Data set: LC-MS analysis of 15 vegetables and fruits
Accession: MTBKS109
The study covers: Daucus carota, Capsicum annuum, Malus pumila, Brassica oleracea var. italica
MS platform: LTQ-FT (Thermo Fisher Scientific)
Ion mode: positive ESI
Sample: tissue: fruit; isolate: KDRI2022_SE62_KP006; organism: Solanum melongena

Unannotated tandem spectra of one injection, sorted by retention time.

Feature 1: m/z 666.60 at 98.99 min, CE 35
649.33 ... 28;
648.37 ... 100;
631.30 ... 26;
617.19 ... 18;
610.22 ... 14;
603.43 ... 27;
599.31 ... 28;
595.55 ... 14;
585.55 ... 36;
581.83 ... 16;
569.74 ... 17;
543.15 ... 21;
321.54 ... 15;
309.12 ... 16;
305.14 ... 21;
295.09 ... 15;
293.11 ... 100;
291.22 ... 35;
277.16 ... 31;
275.24 ... 44;
257.08 ... 17;
229.03 ... 19

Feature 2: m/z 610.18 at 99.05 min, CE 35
593.58 ... 3;
577.44 ... 3;
489.99 ... 2;
416.04 ... 3;
415.09 ... 2;
371.91 ... 5;
370.99 ... 5;
356.07 ... 100;
355.02 ... 86;
284.98 ... 3;
282.07 ... 7;
281.04 ... 12;
268.02 ... 14;
266.94 ... 21;
222.01 ... 3;
221.03 ... 8

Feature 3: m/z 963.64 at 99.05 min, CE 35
963.48 ... 4;
946.26 ... 16;
945.06 ... 27;
931.86 ... 2;
927.97 ... 4;
921.81 ... 5;
913.44 ... 3;
904.78 ... 4;
903.79 ... 4;
832.86 ... 7;
793.14 ... 4;
771.20 ... 11;
737.53 ... 6;
718.76 ... 4;
513.58 ... 5;
482.21 ... 100;
468.11 ... 5;
464.26 ... 18;
421.04 ... 10;
341.33 ... 33;
327.10 ... 4;
319.29 ... 4

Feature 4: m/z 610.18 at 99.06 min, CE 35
578.98 ... 5;
491.05 ... 2;
416.96 ... 3;
415.96 ... 2;
372.92 ... 5;
371.86 ... 2;
370.90 ... 4;
357.03 ... 100;
356.01 ... 57;
355.02 ... 65;
286.88 ... 3;
283.07 ... 8;
282.06 ... 5;
281.02 ... 8;
269.07 ... 14;
268.03 ... 11;
266.95 ... 19;
251.03 ... 3;
223.10 ... 3;
222.08 ... 2;
221.03 ... 7

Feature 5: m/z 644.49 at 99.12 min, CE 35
627.28 ... 100;
626.63 ... 10;
625.53 ... 3;
583.27 ... 4;
539.25 ... 3;
459.28 ... 7;
352.93 ... 4;
351.24 ... 4;
336.47 ... 6;
335.41 ... 6;
309.21 ... 3;
301.00 ... 6;
265.06 ... 3;
257.07 ... 4;
221.13 ... 2

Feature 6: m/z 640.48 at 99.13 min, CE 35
623.38 ... 22;
622.53 ... 68;
621.49 ... 74;
612.58 ... 21;
611.60 ... 28;
605.25 ... 58;
594.56 ... 44;
591.33 ... 12;
587.29 ... 16;
407.84 ... 13;
406.93 ... 25;
391.26 ... 10;
390.33 ... 21;
389.29 ... 100;
387.28 ... 28;
371.27 ... 30;
369.15 ... 16;
335.51 ... 10;
333.45 ... 64;
295.32 ... 12;
293.29 ... 21;
282.24 ... 26

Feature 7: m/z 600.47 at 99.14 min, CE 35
584.26 ... 100;
583.45 ... 19;
416.29 ... 4;
415.20 ... 4;
309.03 ... 2;
301.92 ... 5;
301.00 ... 3;
265.03 ... 2;
258.04 ... 3

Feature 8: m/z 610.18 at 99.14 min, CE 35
592.62 ... 3;
577.89 ... 3;
415.04 ... 3;
371.93 ... 4;
370.92 ... 5;
356.08 ... 95;
355.01 ... 100;
285.94 ... 2;
284.99 ... 2;
282.00 ... 10;
281.01 ... 11;
267.99 ... 16;
266.97 ... 22;
251.00 ... 3;
222.14 ... 3;
221.12 ... 6

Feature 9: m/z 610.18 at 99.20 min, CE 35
414.99 ... 3;
371.01 ... 5;
355.03 ... 100;
284.88 ... 3;
281.01 ... 9;
266.96 ... 20;
221.12 ... 5

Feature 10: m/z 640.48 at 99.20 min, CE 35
623.50 ... 10;
622.47 ... 100;
621.48 ... 60;
613.56 ... 11;
612.49 ... 19;
611.37 ... 20;
605.12 ... 78;
598.39 ... 20;
594.64 ... 23;
587.14 ... 15;
406.90 ... 45;
390.36 ... 26;
389.21 ... 83;
387.22 ... 16;
372.29 ... 9;
371.25 ... 31;
369.12 ... 19;
335.12 ... 10;
333.42 ... 51;
295.18 ... 15;
293.10 ... 10;
282.22 ... 24

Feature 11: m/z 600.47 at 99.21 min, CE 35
584.15 ... 100;
540.28 ... 2;
416.23 ... 4;
415.24 ... 3;
302.08 ... 3;
301.04 ... 3;
257.06 ... 2

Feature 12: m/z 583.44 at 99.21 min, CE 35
566.11 ... 5;
565.29 ... 29;
564.33 ... 8;
547.34 ... 9;
539.33 ... 50;
495.27 ... 46;
451.31 ... 15;
415.14 ... 100;
407.29 ... 6;
397.08 ... 9;
381.18 ... 5;
371.05 ... 15;
353.15 ... 14;
327.16 ... 15;
309.20 ... 30;
301.06 ... 78;
275.24 ... 5;
265.08 ... 27;
257.03 ... 35;
220.95 ... 25;
213.15 ... 9;
176.99 ... 20

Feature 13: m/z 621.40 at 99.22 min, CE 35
604.57 ... 11;
603.44 ... 100;
602.62 ... 26;
589.65 ... 7;
585.62 ... 15;
584.91 ... 12;
572.39 ... 10;
563.30 ... 10;
561.28 ... 7;
549.39 ... 9;
533.51 ... 8;
505.36 ... 11;
479.22 ... 9;
431.05 ... 8;
355.54 ... 7;
329.37 ... 11;
310.09 ... 8;
295.15 ... 6;
293.98 ... 8;
293.31 ... 7;
285.40 ... 10;
247.30 ... 7

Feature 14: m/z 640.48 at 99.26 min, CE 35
623.30 ... 34;
622.39 ... 94;
621.38 ... 90;
612.45 ... 22;
611.54 ... 36;
605.22 ... 80;
594.63 ... 24;
591.34 ... 11;
587.41 ... 28;
406.81 ... 17;
390.16 ... 28;
389.25 ... 100;
388.31 ... 20;
387.07 ... 13;
372.29 ... 10;
371.36 ... 24;
369.27 ... 24;
335.54 ... 27;
333.48 ... 87;
295.07 ... 26;
293.23 ... 13;
282.31 ... 25

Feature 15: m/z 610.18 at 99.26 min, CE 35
577.03 ... 3;
370.88 ... 5;
355.01 ... 100;
284.90 ... 2;
281.08 ... 9;
266.98 ... 20;
220.96 ... 5

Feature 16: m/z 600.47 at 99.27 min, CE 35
584.35 ... 100;
583.47 ... 17;
540.25 ... 3;
496.17 ... 2;
416.32 ... 4;
415.27 ... 4;
302.05 ... 4;
301.04 ... 3;
265.06 ... 2;
257.02 ... 2

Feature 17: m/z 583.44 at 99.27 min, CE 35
565.27 ... 45;
547.47 ... 10;
539.29 ... 56;
529.58 ... 6;
495.29 ... 41;
477.05 ... 12;
435.28 ... 5;
415.29 ... 100;
407.09 ... 5;
397.11 ... 14;
371.17 ... 13;
363.18 ... 9;
352.92 ... 10;
327.27 ... 17;
309.10 ... 17;
301.11 ... 59;
265.08 ... 27;
257.02 ... 53;
223.14 ... 14;
221.04 ... 31;
212.91 ... 13;
176.96 ... 30

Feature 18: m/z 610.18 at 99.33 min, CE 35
576.93 ... 3;
488.98 ... 2;
414.96 ... 2;
370.95 ... 4;
355.05 ... 100;
284.94 ... 3;
281.12 ... 10;
266.97 ... 21;
220.99 ... 5

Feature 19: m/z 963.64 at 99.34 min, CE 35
945.37 ... 23;
944.66 ... 4;
919.39 ... 2;
913.39 ... 3;
903.49 ... 9;
902.46 ... 5;
900.81 ... 2;
828.58 ... 2;
809.86 ... 2;
807.13 ... 8;
709.07 ... 2;
707.19 ... 3;
701.99 ... 2;
675.56 ... 3;
669.15 ... 3;
593.54 ... 4;
482.27 ... 100;
464.22 ... 20;
420.79 ... 2;
341.26 ... 33;
310.26 ... 7

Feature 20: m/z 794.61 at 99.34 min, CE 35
776.62 ... 4;
776.01 ... 5;
733.23 ... 100;
715.38 ... 18;
467.26 ... 29;
449.42 ... 6;
341.34 ... 22

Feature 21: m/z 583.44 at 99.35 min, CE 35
565.26 ... 69;
551.20 ... 7;
539.45 ... 32;
537.39 ... 9;
509.18 ... 7;
495.22 ... 34;
479.04 ... 9;
451.49 ... 12;
415.22 ... 100;
397.15 ... 8;
371.14 ... 20;
363.34 ... 7;
327.19 ... 19;
309.06 ... 18;
301.06 ... 49;
291.28 ... 9;
264.98 ... 33;
256.93 ... 38;
238.92 ... 7;
221.08 ... 34;
212.88 ... 12;
176.95 ... 37

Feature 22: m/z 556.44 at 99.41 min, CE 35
539.20 ... 100;
371.23 ... 6;
301.01 ... 4;
257.03 ... 3

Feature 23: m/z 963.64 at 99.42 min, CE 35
945.84 ... 11;
945.13 ... 7;
901.93 ... 3;
895.66 ... 5;
789.62 ... 5;
768.50 ... 3;
749.45 ... 3;
697.59 ... 3;
671.61 ... 4;
653.18 ... 2;
629.75 ... 4;
529.22 ... 2;
482.19 ... 100;
464.24 ... 12;
341.32 ... 15;
329.04 ... 2;
317.12 ... 2

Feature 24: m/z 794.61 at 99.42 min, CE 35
776.31 ... 6;
733.24 ... 100;
715.34 ... 17;
467.24 ... 28;
449.33 ... 6;
341.39 ... 20

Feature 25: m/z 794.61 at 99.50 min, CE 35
776.25 ... 9;
733.20 ... 100;
715.33 ... 16;
467.24 ... 26;
449.26 ... 7;
341.36 ... 19

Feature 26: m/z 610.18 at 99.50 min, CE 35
593.57 ... 4;
577.84 ... 5;
416.08 ... 4;
372.03 ... 5;
370.87 ... 5;
355.99 ... 100;
355.06 ... 87;
284.88 ... 3;
282.02 ... 9;
280.97 ... 7;
268.00 ... 15;
267.00 ... 21;
266.39 ... 3;
250.98 ... 2;
222.08 ... 4;
221.01 ... 7

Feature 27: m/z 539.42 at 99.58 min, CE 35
521.26 ... 49;
495.19 ... 24;
451.24 ... 30;
378.50 ... 7;
371.21 ... 100;
352.95 ... 14;
327.86 ... 9;
315.25 ... 9;
309.23 ... 7;
301.12 ... 48;
300.42 ... 9;
283.27 ... 28;
282.18 ... 29;
281.21 ... 10;
273.12 ... 12;
272.02 ... 24;
265.03 ... 18;
257.11 ... 31;
249.29 ... 5;
221.03 ... 14;
219.16 ... 6;
177.01 ... 20

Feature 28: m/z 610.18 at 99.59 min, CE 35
593.55 ... 3;
577.84 ... 5;
416.05 ... 3;
371.96 ... 5;
370.95 ... 5;
355.99 ... 97;
355.00 ... 100;
284.99 ... 2;
282.02 ... 7;
281.01 ... 12;
267.97 ... 13;
266.98 ... 25;
251.04 ... 2;
222.06 ... 4;
221.12 ... 6

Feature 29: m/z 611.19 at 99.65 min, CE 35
593.53 ... 4;
577.92 ... 3;
416.05 ... 3;
371.95 ... 5;
370.89 ... 5;
356.03 ... 96;
355.05 ... 100;
284.99 ... 3;
282.15 ... 9;
281.01 ... 13;
267.94 ... 14;
266.89 ... 21;
251.04 ... 2;
222.07 ... 4;
221.07 ... 7

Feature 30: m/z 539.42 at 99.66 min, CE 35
521.49 ... 31;
495.30 ... 27;
493.17 ... 15;
466.13 ... 7;
451.28 ... 39;
371.28 ... 100;
327.05 ... 20;
326.29 ... 7;
309.08 ... 11;
300.94 ... 62;
296.51 ... 9;
283.33 ... 18;
282.41 ... 26;
281.30 ... 7;
273.24 ... 7;
271.87 ... 12;
265.03 ... 38;
257.14 ... 43;
239.12 ... 9;
223.16 ... 8;
221.10 ... 29;
176.91 ... 31

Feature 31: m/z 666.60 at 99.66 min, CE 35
649.34 ... 40;
648.35 ... 100;
635.26 ... 17;
631.47 ... 21;
630.44 ... 40;
620.28 ... 39;
617.37 ... 28;
610.33 ... 17;
599.55 ... 37;
595.67 ... 29;
585.31 ... 55;
576.97 ... 17;
421.35 ... 19;
358.14 ... 17;
307.32 ... 30;
295.17 ... 72;
293.24 ... 87;
291.18 ... 23;
277.13 ... 56;
275.15 ... 28;
247.08 ... 23;
240.46 ... 19

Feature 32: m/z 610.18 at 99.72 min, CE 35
576.83 ... 3;
415.06 ... 2;
370.95 ... 6;
355.03 ... 100;
281.06 ... 9;
266.96 ... 22;
221.01 ... 6

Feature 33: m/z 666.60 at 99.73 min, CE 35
648.56 ... 100;
634.14 ... 21;
631.33 ... 29;
617.43 ... 67;
610.42 ... 28;
606.16 ... 18;
603.23 ... 17;
599.24 ... 21;
595.97 ... 17;
581.50 ... 27;
531.55 ... 19;
483.32 ... 16;
436.85 ... 21;
311.30 ... 32;
310.35 ... 25;
307.41 ... 20;
305.17 ... 30;
294.97 ... 25;
293.31 ... 51;
290.95 ... 73;
277.24 ... 37;
275.28 ... 34

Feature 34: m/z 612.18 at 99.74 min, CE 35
594.56 ... 4;
593.47 ... 4;
578.91 ... 3;
490.87 ... 3;
372.96 ... 5;
371.89 ... 2;
371.02 ... 3;
356.99 ... 100;
356.05 ... 54;
355.08 ... 72;
305.42 ... 2;
284.93 ... 3;
283.07 ... 8;
282.02 ... 5;
281.05 ... 11;
269.06 ... 14;
267.98 ... 10;
266.99 ... 18;
250.96 ... 4;
223.06 ... 3;
221.11 ... 7

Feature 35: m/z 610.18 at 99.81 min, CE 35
576.96 ... 2;
370.86 ... 4;
355.02 ... 100;
281.01 ... 10;
266.99 ... 20;
221.12 ... 5

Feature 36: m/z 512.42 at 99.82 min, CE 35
495.17 ... 100;
463.33 ... 4;
327.18 ... 6;
301.03 ... 4

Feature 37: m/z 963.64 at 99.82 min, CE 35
946.67 ... 3;
944.26 ... 2;
904.91 ... 2;
901.78 ... 2;
889.99 ... 5;
888.95 ... 13;
888.03 ... 3;
710.49 ... 4;
645.24 ... 5;
643.95 ... 35;
643.01 ... 18;
627.50 ... 16;
626.51 ... 100;
625.45 ... 46;
541.08 ... 3;
482.26 ... 44;
464.27 ... 6;
430.25 ... 4;
374.22 ... 4;
373.36 ... 6;
341.38 ... 11

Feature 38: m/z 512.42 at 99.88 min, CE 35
495.22 ... 100;
463.38 ... 3;
327.15 ... 3;
301.01 ... 3

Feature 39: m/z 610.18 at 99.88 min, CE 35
576.79 ... 2;
415.01 ... 2;
370.98 ... 5;
355.04 ... 100;
284.95 ... 2;
281.04 ... 9;
266.94 ... 19;
250.93 ... 2;
221.08 ... 6

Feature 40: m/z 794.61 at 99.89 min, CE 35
776.35 ... 7;
733.37 ... 100;
732.72 ... 10;
715.34 ... 19;
467.27 ... 29;
449.26 ... 8;
341.35 ... 21

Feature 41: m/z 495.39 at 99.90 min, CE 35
495.17 ... 4;
477.11 ... 12;
467.43 ... 6;
454.07 ... 7;
451.23 ... 11;
439.23 ... 16;
435.40 ... 4;
407.31 ... 13;
327.23 ... 100;
309.13 ... 4;
300.99 ... 48;
293.39 ... 3;
283.04 ... 5;
270.33 ... 5;
265.03 ... 9;
257.03 ... 25;
242.19 ... 4;
239.10 ... 5;
221.02 ... 22;
213.02 ... 9;
176.96 ... 25;
169.02 ... 4

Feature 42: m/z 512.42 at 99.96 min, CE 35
495.19 ... 100;
463.47 ... 5;
327.20 ... 6;
301.11 ... 3

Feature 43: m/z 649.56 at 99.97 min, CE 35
631.34 ... 17;
613.73 ... 3;
593.08 ... 27;
575.57 ... 100;
397.28 ... 4;
369.21 ... 31;
367.28 ... 4;
351.21 ... 15;
341.49 ... 2;
327.15 ... 2;
323.26 ... 11;
319.38 ... 2;
311.19 ... 6;
293.26 ... 4;
263.25 ... 4;
245.30 ... 5

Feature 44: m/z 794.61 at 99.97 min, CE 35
776.36 ... 6;
775.67 ... 2;
733.23 ... 100;
715.35 ... 18;
467.25 ... 25;
449.32 ... 6;
341.32 ... 22

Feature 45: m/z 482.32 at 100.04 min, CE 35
465.31 ... 6;
464.19 ... 100;
451.25 ... 6;
421.19 ... 6;
341.31 ... 83

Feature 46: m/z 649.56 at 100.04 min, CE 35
649.65 ... 2;
631.53 ... 14;
630.62 ... 3;
613.54 ... 2;
593.11 ... 31;
589.33 ... 2;
575.45 ... 100;
369.17 ... 37;
367.36 ... 4;
355.24 ... 2;
351.39 ... 17;
323.19 ... 10;
319.45 ... 3;
311.17 ... 5;
295.14 ... 3;
263.17 ... 9;
245.20 ... 6

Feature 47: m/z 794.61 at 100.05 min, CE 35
776.24 ... 8;
733.21 ... 100;
715.37 ... 20;
467.23 ... 27;
449.28 ... 7;
341.32 ... 21

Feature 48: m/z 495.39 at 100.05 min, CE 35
477.17 ... 12;
459.73 ... 4;
454.26 ... 5;
451.20 ... 13;
439.36 ... 5;
407.27 ... 21;
363.27 ... 5;
327.17 ... 100;
309.19 ... 7;
300.96 ... 56;
298.30 ... 7;
283.24 ... 8;
270.46 ... 5;
265.23 ... 4;
264.60 ... 3;
257.01 ... 22;
242.39 ... 4;
239.14 ... 10;
221.04 ... 15;
212.85 ... 18;
177.02 ... 27;
168.81 ... 6

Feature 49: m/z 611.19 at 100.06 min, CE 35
593.68 ... 3;
577.87 ... 4;
489.98 ... 4;
416.02 ... 2;
371.91 ... 5;
370.93 ... 4;
356.02 ... 100;
355.00 ... 91;
284.75 ... 3;
282.02 ... 7;
281.02 ... 12;
268.09 ... 15;
266.92 ... 23;
250.86 ... 3;
222.01 ... 3;
220.99 ... 7

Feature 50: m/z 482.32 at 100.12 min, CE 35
465.30 ... 6;
464.12 ... 100;
451.27 ... 24;
421.18 ... 6;
341.33 ... 83;
310.35 ... 2

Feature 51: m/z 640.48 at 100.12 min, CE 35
623.56 ... 8;
622.46 ... 100;
621.51 ... 94;
612.48 ... 15;
611.46 ... 30;
604.99 ... 8;
598.47 ... 11;
594.64 ... 51;
591.30 ... 9;
573.47 ... 8;
407.79 ... 13;
406.77 ... 42;
390.29 ... 31;
389.19 ... 85;
387.05 ... 11;
371.23 ... 33;
369.28 ... 24;
335.31 ... 18;
333.46 ... 53;
295.30 ... 8;
293.23 ... 12;
282.27 ... 46

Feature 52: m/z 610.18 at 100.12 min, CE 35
593.48 ... 5;
592.52 ... 2;
577.94 ... 3;
490.01 ... 2;
372.09 ... 3;
370.93 ... 4;
356.02 ... 84;
355.07 ... 100;
284.73 ... 3;
282.03 ... 8;
280.99 ... 10;
268.06 ... 13;
266.99 ... 22;
250.96 ... 2;
222.09 ... 3;
220.99 ... 7

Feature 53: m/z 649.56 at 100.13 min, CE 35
649.49 ... 7;
631.43 ... 18;
613.66 ... 6;
603.60 ... 4;
599.71 ... 3;
593.17 ... 29;
592.39 ... 4;
591.41 ... 2;
582.37 ... 4;
575.54 ... 100;
397.19 ... 5;
395.50 ... 4;
369.31 ... 26;
351.23 ... 9;
341.12 ... 3;
323.32 ... 9;
311.27 ... 12;
291.28 ... 6;
275.16 ... 3;
262.97 ... 3;
245.25 ... 9;
239.26 ... 3

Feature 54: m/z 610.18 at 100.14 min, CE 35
594.51 ... 4;
593.49 ... 6;
578.92 ... 5;
519.42 ... 3;
417.04 ... 3;
372.95 ... 7;
371.98 ... 3;
371.01 ... 4;
357.12 ... 100;
356.08 ... 59;
355.09 ... 79;
305.48 ... 5;
285.02 ... 3;
283.02 ... 9;
282.08 ... 8;
281.05 ... 9;
268.99 ... 21;
268.03 ... 13;
266.96 ... 19;
223.00 ... 3;
222.02 ... 2;
220.99 ... 6

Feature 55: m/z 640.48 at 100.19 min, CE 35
623.36 ... 21;
622.44 ... 91;
621.47 ... 100;
612.58 ... 21;
611.45 ... 21;
605.31 ... 17;
598.18 ... 17;
594.51 ... 73;
406.79 ... 49;
390.26 ... 23;
389.18 ... 82;
387.21 ... 11;
371.32 ... 23;
370.45 ... 12;
369.27 ... 15;
333.38 ... 62;
311.06 ... 9;
295.10 ... 15;
293.20 ... 16;
283.09 ... 10;
282.18 ... 68;
249.29 ... 12

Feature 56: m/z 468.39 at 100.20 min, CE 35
451.24 ... 100

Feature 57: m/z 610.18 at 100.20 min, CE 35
593.63 ... 3;
592.46 ... 3;
577.91 ... 3;
416.12 ... 2;
371.97 ... 7;
370.88 ... 4;
355.98 ... 91;
354.99 ... 100;
284.98 ... 2;
282.06 ... 7;
281.03 ... 11;
268.05 ... 15;
266.96 ... 27;
222.10 ... 4;
220.97 ... 8

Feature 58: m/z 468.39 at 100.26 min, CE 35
451.17 ... 100

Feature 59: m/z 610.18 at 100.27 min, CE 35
591.38 ... 2;
576.89 ... 2;
549.26 ... 2;
370.90 ... 4;
355.02 ... 100;
284.92 ... 3;
280.99 ... 10;
266.97 ... 22;
221.09 ... 5

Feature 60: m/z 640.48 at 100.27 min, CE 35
622.46 ... 67;
621.42 ... 100;
612.46 ... 21;
611.43 ... 36;
608.42 ... 13;
598.29 ... 21;
594.63 ... 42;
591.43 ... 9;
467.52 ... 6;
408.06 ... 7;
406.86 ... 39;
390.27 ... 24;
389.23 ... 65;
373.38 ... 6;
372.31 ... 13;
371.19 ... 51;
370.47 ... 7;
369.35 ... 20;
333.50 ... 60;
305.22 ... 8;
282.30 ... 63;
249.15 ... 7
